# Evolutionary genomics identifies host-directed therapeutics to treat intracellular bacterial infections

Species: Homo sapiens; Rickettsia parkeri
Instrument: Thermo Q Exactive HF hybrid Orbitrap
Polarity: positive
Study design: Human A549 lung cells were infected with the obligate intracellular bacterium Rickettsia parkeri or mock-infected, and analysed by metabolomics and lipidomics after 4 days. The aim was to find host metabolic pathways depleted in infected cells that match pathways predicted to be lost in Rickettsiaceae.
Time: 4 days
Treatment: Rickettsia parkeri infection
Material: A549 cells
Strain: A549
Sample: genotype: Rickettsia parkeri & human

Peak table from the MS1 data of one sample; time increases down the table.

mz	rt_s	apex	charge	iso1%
187.0001	552	2.9e5	-	-
557.3170	552	2.6e5	2	47
374.2397	552	2.4e5	-	-
187.1261	552	2.2e5	-	-
474.2921	552	5.9e5	1	22
233.6547	552	2.9e5	2	31
248.1241	552	2.8e5	-	-
163.0713	553	1.0e6	-	-
349.0542	553	9.3e5	1	14
277.1029	553	7.1e5	1	10
274.1872	553	4.0e5	-	-
77.0390	554	3.9e5	-	-
204.0978	554	3.0e5	-	-
328.6954	554	1.3e6	2	33
191.0661	554	7.3e5	-	-
319.1398	554	3.6e5	-	-
100.0757	555	1.7e6	-	-
343.2030	555	7.4e5	2	35
211.0382	555	5.2e5	-	-
190.0821	555	5.0e5	-	-
263.0525	555	2.6e5	-	-
214.1457	555	2.3e5	-	-
255.1450	555	1.2e6	1	12
175.1440	555	9.0e5	1	10
250.1528	555	4.0e5	2	20
189.1346	555	3.8e5	-	-
472.2795	556	1.2e6	-	-
472.0290	556	1.0e6	2	45
276.1188	556	6.0e5	-	-
351.2005	556	4.4e5	2	38
331.2085	556	2.9e5	-	-
100.0757	556	1.9e6	-	-
338.1820	556	8.5e5	1	13
343.2337	556	5.0e5	1	18
172.1205	556	4.9e5	-	-
569.3291	556	4.9e5	1	26
450.2632	556	3.7e5	2	53
278.1532	556	2.8e5	-	-
553.2819	556	2.4e5	2	54
472.7811	556	2.3e5	-	-
84.0808	557	2.5e5	-	-
235.0922	557	8.3e5	-	-
130.0862	557	4.9e5	-	-
123.5942	557	4.7e5	-	-
248.0528	557	2.7e5	-	-
227.1137	557	2.5e5	-	-
97.0284	558	9.1e5	-	-
185.1158	558	4.6e5	2	25
324.7004	558	3.1e5	2	48
476.2824	558	2.6e5	-	-
213.0157	558	3.2e5	-	-
307.7081	558	2.6e5	-	-
262.1032	559	5.4e5	1	16
234.1083	559	4.8e5	-	-
163.0713	559	4.8e5	-	-
534.9402	559	4.4e5	3	87
204.0978	559	4.1e5	-	-
760.4305	559	4.7e5	2	60
676.2730	559	4.1e5	-	-
288.1757	559	3.3e5	2	41
253.1293	559	2.3e5	-	-
74.0964	559	1.4e6	-	-
157.1349	559	4.6e5	-	-
785.0486	559	3.0e5	-	-
772.6768	559	2.7e5	-	-
869.0619	559	2.4e5	-	-
100.0757	560	1.7e6	-	-
760.6813	560	6.8e5	-	-
760.8056	560	4.7e5	-	-
303.2025	560	3.7e5	-	-
356.1926	560	3.5e5	-	-
676.3843	560	2.8e5	-	-
475.2870	560	2.7e5	-	-
238.0920	560	1.1e6	-	-
310.1759	560	5.4e5	1	16
676.6820	560	4.5e5	3	103
106.0499	560	2.6e5	-	-
347.2286	560	2.6e5	-	-
760.3038	560	2.4e5	-	-
676.1611	560	2.3e5	-	-
93.0738	561	1.3e6	-	-
263.0872	561	1.0e6	1	15
233.0589	561	9.3e5	1	9
275.1349	561	3.8e5	-	-
301.1520	561	3.7e5	-	-
760.5556	561	3.5e5	-	-
215.0483	561	2.5e5	-	-
467.7643	561	5.6e5	2	55
688.8876	561	5.3e5	2	72
213.6391	561	5.1e5	2	29
207.6391	561	4.2e5	-	-
389.2140	561	4.1e5	-	-
255.0643	562	6.0e5	-	-
863.7372	562	2.6e5	3	125
331.0357	562	1.0e6	1	7
606.3716	562	6.0e5	2	74
309.1290	562	1.6e6	1	13
447.2422	562	8.6e5	2	45
546.2026	562	8.2e5	1	18
114.0913	562	8.2e5	-	-
221.0767	562	6.2e5	-	-
435.2082	562	5.1e5	-	-
743.4329	562	4.3e5	3	119
292.1024	562	4.2e5	-	-
356.1655	562	3.7e5	2	36
590.9639	562	3.6e5	3	78
563.2292	562	3.1e5	-	-
172.1080	562	2.4e5	-	-
635.8423	562	2.3e5	2	47
100.0757	563	1.8e6	-	-
227.1136	563	1.1e6	1	10
161.1284	563	1.0e6	1	10
276.1187	563	4.1e5	-	-
138.0549	563	4.1e5	-	-
146.9802	563	4.1e5	-	-
844.7853	563	3.5e5	3	146
405.7142	563	3.1e5	-	-
144.1018	563	2.2e5	-	-
118.0862	563	1.9e6	1	8
93.0738	563	1.6e6	-	-
235.0922	563	1.4e6	1	9
74.0964	563	1.4e6	-	-
106.0862	563	1.1e6	-	-
209.1389	563	1.1e6	2	28
144.9821	563	9.2e5	-	-
189.1345	563	8.6e5	-	-
387.6979	563	7.7e5	2	35
90.0550	563	5.6e5	-	-
217.0818	563	5.2e5	-	-
361.2079	563	3.8e5	-	-
578.2666	563	3.3e5	-	-
543.2600	563	3.0e5	-	-
144.0654	563	2.8e5	-	-
543.9282	563	2.6e5	-	-
125.0709	563	2.5e5	-	-
272.1715	564	1.9e6	1	12
137.0911	564	4.2e5	-	-
260.1716	564	3.9e5	-	-
302.0633	564	3.9e5	-	-
77.0390	564	4.7e5	-	-
460.6132	564	3.8e5	3	97
214.1008	565	6.8e5	-	-
322.7100	565	2.7e5	-	-
214.0331	565	2.5e5	-	-
193.0818	565	2.2e6	-	-
214.1013	565	6.1e5	-	-
690.4162	565	5.4e5	2	68
157.0743	565	5.2e5	-	-
83.0604	565	4.8e5	-	-
715.9269	565	4.6e5	2	100
234.1082	565	4.3e5	-	-
95.0604	565	2.2e5	-	-
602.8250	565	1.3e6	2	81
178.0586	565	4.1e5	-	-
307.5065	565	3.5e5	3	63
484.7434	565	2.6e5	-	-
170.0923	566	2.1e6	1	6
214.1052	566	3.1e5	-	-
757.6938	566	1.4e6	3	109
190.0821	566	3.2e5	-	-
359.1559	566	3.1e5	-	-
752.0183	567	2.0e6	3	101
773.9318	567	1.0e6	2	51
619.3473	567	8.8e5	-	-
619.5481	567	7.3e5	-	-
773.6815	567	6.2e5	2	137
261.1191	567	5.4e5	-	-
380.1117	567	4.7e5	-	-
619.1464	567	4.3e5	-	-
619.7483	567	4.2e5	-	-
473.2006	567	3.5e5	-	-
220.0926	567	3.3e5	-	-
619.9483	567	2.7e5	-	-
821.4211	567	2.3e5	2	76
120.0655	567	6.8e5	-	-
546.2028	567	5.6e5	1	25
551.3258	567	3.8e5	2	76
77.0389	567	3.4e5	-	-
221.0848	567	3.2e5	-	-
377.9047	567	2.9e5	-	-
304.1002	567	2.5e5	-	-
93.0738	568	1.6e6	-	-
206.0552	568	1.7e6	-	-
142.9481	568	1.4e6	-	-
258.1098	568	5.6e5	-	-
64.0159	568	5.2e5	-	-
304.0319	568	4.1e5	-	-
152.1077	568	3.7e5	-	-
585.2696	568	3.3e5	2	44
240.9248	568	3.2e5	-	-
462.7563	568	3.1e5	-	-
204.1448	568	3.0e5	-	-
148.0604	568	2.7e5	-	-
236.0724	568	2.5e5	-	-
410.2325	568	1.3e6	2	37
263.0872	568	8.3e5	-	-
221.1493	568	6.8e5	-	-
304.1872	568	4.6e5	2	29
333.2132	568	2.9e5	-	-
579.8511	568	2.7e5	-	-
370.1716	568	2.5e5	-	-
180.1502	569	8.5e5	-	-
183.1600	569	5.8e5	-	-
648.8300	569	4.8e5	2	63
529.2911	569	2.8e5	2	41
173.0556	569	2.6e5	-	-
165.1002	569	2.6e5	-	-
485.7529	569	2.4e5	2	50
260.1716	569	1.1e6	1	10
358.1847	569	8.5e5	2	33
365.2288	569	8.3e5	1	15
176.1159	569	7.2e5	-	-
133.0800	569	4.7e5	-	-
334.1245	569	3.3e5	-	-
255.6370	569	2.9e5	-	-
130.0975	569	2.6e5	-	-
290.1822	569	2.4e5	-	-
100.0757	570	1.8e6	-	-
243.1577	570	8.3e5	2	25
345.1404	570	2.5e5	-	-
378.1769	570	1.1e6	-	-
114.0662	570	1.0e6	-	-
257.1242	570	8.5e5	1	10
559.8468	570	3.7e5	-	-
214.0799	570	8.1e5	-	-
612.8143	570	2.7e5	2	77
433.1928	570	2.6e5	-	-
292.6971	571	4.3e5	2	18
72.0808	571	4.1e5	-	-
392.7552	571	3.1e5	2	35
695.3465	571	2.4e5	-	-
184.0547	571	2.4e5	-	-
220.0923	571	5.3e5	-	-
293.0977	571	4.3e5	-	-
559.3455	571	4.3e5	1	42
329.1929	571	4.3e5	-	-
571.8373	571	2.3e5	2	89
243.0263	572	2.4e6	-	-
109.0284	572	9.6e5	-	-
260.0528	572	7.1e5	-	-
77.0390	572	4.3e5	-	-
283.0189	572	3.6e5	-	-
677.8869	572	2.7e5	2	80
810.1307	572	2.4e5	-	-
305.1452	572	2.3e5	-	-
302.8348	572	1.4e6	3	38
262.1032	572	5.8e5	-	-
453.7486	572	3.9e5	2	45
817.0141	572	2.9e5	-	-
460.2513	572	2.6e5	-	-
84.0807	573	1.7e6	-	-
93.0738	573	1.3e6	-	-
355.9047	573	3.7e5	3	40
488.2824	573	3.3e5	-	-
390.1930	573	3.2e5	-	-
285.1975	573	3.0e5	-	-
236.1495	573	2.7e5	-	-
271.1524	573	1.3e6	2	31
274.0684	573	1.2e6	-	-
98.9841	573	6.4e5	-	-
437.9165	573	3.9e5	3	78
112.0505	573	3.6e5	-	-
332.1926	573	3.0e5	-	-
765.9299	573	2.5e5	-	-
324.0588	574	2.3e6	1	10
138.1364	574	2.2e6	1	8
246.1811	574	2.0e6	1	14
367.1390	574	1.9e6	1	10
421.1577	574	1.3e6	-	-
129.1022	574	1.2e6	-	-
114.0662	574	9.2e5	-	-
124.9998	574	9.1e5	-	-
92.1309	574	8.5e5	-	-
330.1786	574	8.5e5	-	-
112.9997	574	7.4e5	-	-
286.1815	574	5.6e5	-	-
375.2236	574	4.9e5	-	-
458.1184	574	4.7e5	-	-
317.1930	574	4.6e5	-	-
407.1421	574	4.5e5	-	-
821.4813	574	4.3e5	3	114
154.1566	574	4.2e5	-	-
808.4641	574	3.8e5	-	-
250.0932	574	3.8e5	-	-
297.0345	574	3.7e5	-	-
549.0972	574	3.5e5	-	-
298.0966	574	3.2e5	-	-
281.1501	574	3.1e5	-	-
801.9322	574	2.8e5	2	66
169.0946	574	2.7e5	-	-
470.1645	574	2.6e5	-	-
261.6608	574	2.6e5	-	-
541.2977	574	2.5e5	-	-
808.7983	574	2.5e5	3	112
88.7871	574	2.4e5	-	-
91.1247	574	2.3e5	-	-
185.0704	574	6.2e5	-	-
201.1108	574	5.3e5	-	-
428.1760	574	4.0e5	-	-
301.1866	574	3.6e5	-	-
320.1087	574	2.9e5	-	-
360.2238	574	2.4e5	-	-
336.1399	575	4.2e5	-	-
491.3009	575	3.0e5	-	-
433.2445	575	2.3e5	-	-
77.0390	576	4.4e5	-	-
235.0922	576	3.2e5	-	-
534.3193	576	1.6e6	2	58
504.2943	576	8.7e5	3	69
285.6895	576	6.3e5	2	36
603.3483	576	6.0e5	3	109
184.0258	576	4.9e5	-	-
356.5485	576	4.6e5	3	67
499.1159	576	4.0e5	-	-
741.7164	576	3.7e5	3	103
516.6553	576	3.7e5	-	-
184.0916	576	3.0e5	-	-
286.1576	576	3.0e5	-	-
645.5669	576	2.8e5	2	109
517.0558	576	2.7e5	-	-
516.8555	576	2.6e5	-	-
152.0567	576	2.4e5	-	-
249.0716	576	2.0e6	1	8
366.0962	576	1.2e6	-	-
318.2023	576	6.7e5	-	-
317.2180	576	5.7e5	-	-
516.4547	576	3.3e5	-	-
715.6482	576	2.6e5	-	-
552.8392	576	2.4e5	-	-
385.7168	576	2.4e5	-	-
803.7930	576	2.3e5	3	170
115.0866	577	1.3e6	-	-
292.1136	577	3.6e5	-	-
214.1053	577	2.2e5	-	-
285.1191	577	1.2e6	1	13
664.3396	577	1.1e6	2	69
140.1410	577	7.1e5	-	-
443.2287	577	6.9e5	3	49
70.0652	577	3.9e5	-	-
184.1210	577	3.9e5	-	-
467.2542	577	3.8e5	2	50
123.1145	577	3.4e5	-	-
666.1320	578	2.1e6	1	26
437.1334	578	9.2e5	-	-
552.3376	578	5.7e5	-	-
414.8732	578	3.8e5	3	52
393.1268	578	3.0e5	-	-
208.6162	578	2.5e5	-	-
850.9332	578	2.2e5	-	-
260.0529	578	2.6e6	1	8
756.3738	578	2.6e6	2	74
504.2670	578	1.2e6	2	51
268.1026	578	4.9e5	-	-
502.9550	578	3.0e5	3	98
214.0738	578	2.4e5	-	-
225.0157	578	1.8e6	1	7
428.5728	578	1.5e6	3	80
145.0495	578	6.5e5	-	-
642.3555	578	6.2e5	2	90
184.0284	578	5.6e5	-	-
200.6187	578	4.7e5	2	31
127.0390	578	3.7e5	-	-
221.0768	578	3.4e5	-	-
520.0827	578	3.1e5	-	-
97.0284	579	1.2e6	-	-
140.0107	579	9.9e5	-	-
781.0958	579	8.7e5	1	19
359.0140	579	8.5e5	-	-
257.1242	579	6.7e5	-	-
423.0897	579	6.6e5	-	-
85.0284	579	6.4e5	-	-
414.5391	579	6.3e5	1	16
387.1983	579	4.2e5	-	-
196.9612	579	3.4e5	-	-
400.2300	579	2.7e5	-	-
65.2581	579	2.7e5	-	-
69.5146	579	2.6e5	-	-
271.1820	579	2.5e5	-	-
625.2642	579	2.4e5	3	83
65.2592	579	2.3e5	-	-
77.0390	579	4.7e5	-	-
279.7021	580	6.5e5	2	34
666.6593	580	6.2e5	-	-
404.1926	580	5.9e5	-	-
543.0486	580	5.2e5	-	-
715.5935	580	5.1e5	2	71
431.2400	580	5.0e5	-	-
666.8026	580	3.7e5	-	-
666.2298	580	3.4e5	-	-
779.8999	580	3.3e5	2	72
414.1602	580	3.3e5	-	-
632.7319	580	2.4e5	-	-
100.0757	580	1.9e6	-	-
283.0188	580	1.4e6	1	9
666.5163	580	8.9e5	-	-
284.1352	580	8.0e5	-	-
777.4334	580	6.0e5	-	-
472.0727	580	5.9e5	-	-
666.3731	580	5.1e5	-	-
768.1218	580	4.9e5	1	36
